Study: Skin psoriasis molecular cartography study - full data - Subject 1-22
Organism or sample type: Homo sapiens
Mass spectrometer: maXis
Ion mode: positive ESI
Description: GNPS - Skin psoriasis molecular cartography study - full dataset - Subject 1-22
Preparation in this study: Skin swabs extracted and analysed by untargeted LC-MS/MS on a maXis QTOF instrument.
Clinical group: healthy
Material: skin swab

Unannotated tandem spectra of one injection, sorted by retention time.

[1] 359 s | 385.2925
[
pk 99.0814 78
pk 132.1015 549
pk 184.0771 119
pk 225.0385 71
pk 235.2143 121
pk 283.2631 1000
pk 327.2726 71
pk 347.2643 80
pk 365.2687 87
pk 385.2930 722
]

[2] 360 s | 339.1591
[
pk 129.0549 645
pk 137.1311 763
pk 142.9390 526
pk 156.1790 776
pk 165.1016 724
pk 173.0888 1000
pk 321.2540 474
]

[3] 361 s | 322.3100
[
pk 121.0987 129
pk 173.0958 127
pk 221.1584 50
pk 320.2542 52
pk 322.3068 1000
]

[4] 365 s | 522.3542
[
pk 104.1050 426
pk 177.1127 226
pk 184.0749 1000
pk 185.0749 150
pk 209.1579 95
pk 221.1351 95
pk 241.1565 114
pk 247.1534 109
pk 340.2977 100
pk 445.2881 203
]

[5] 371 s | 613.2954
[
pk 177.1103 95
pk 225.1504 64
pk 233.0733 49
pk 251.0798 49
pk 277.0945 96
pk 321.2378 70
pk 489.3086 74
pk 517.3680 92
pk 533.3383 213
pk 613.2927 1000
]

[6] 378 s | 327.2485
[
pk 95.0842 76
pk 155.1034 67
pk 161.0925 174
pk 162.1044 49
pk 180.1748 61
pk 181.1190 59
pk 189.0716 60
pk 257.1505 55
pk 267.1312 57
pk 327.2516 1000
]

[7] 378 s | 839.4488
[
pk 133.0885 46
pk 177.1126 40
pk 255.2327 83
pk 295.2187 39
pk 719.4915 80
pk 720.4857 61
pk 737.5036 114
pk 739.5240 57
pk 759.5543 55
pk 839.4372 1000
]

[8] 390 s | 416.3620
[
pk 121.0658 89
pk 132.1017 282
pk 145.0801 55
pk 270.8536 48
pk 279.2307 52
pk 311.2939 1000
pk 312.2952 147
pk 377.2434 50
pk 397.2997 48
pk 398.3011 75
]

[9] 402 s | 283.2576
[
pk 97.0671 75
pk 139.0326 47
pk 149.1301 49
pk 195.1713 81
pk 213.1982 74
pk 240.2285 68
pk 241.1252 66
pk 264.2483 71
pk 265.2556 78
pk 283.2614 1000
]

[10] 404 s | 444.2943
[
pk 95.0834 103
pk 151.0983 253
pk 201.1285 91
pk 271.2123 105
pk 284.2680 105
pk 347.3147 1000
pk 348.3193 255
pk 364.3431 180
pk 427.2776 105
pk 442.3245 115
]

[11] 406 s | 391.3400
[
pk 133.0824 257
pk 149.0208 130
pk 177.1231 132
pk 195.1213 162
pk 212.0738 86
pk 263.0856 111
pk 296.0446 165
pk 303.2183 122
pk 389.1094 178
pk 391.3454 1000
]

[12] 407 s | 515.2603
[
pk 102.0662 114
pk 117.0887 212
pk 133.0868 162
pk 155.1015 144
pk 221.1393 103
pk 239.1503 152
pk 283.2517 106
pk 435.3714 227
pk 497.3557 185
pk 515.2576 1000
]
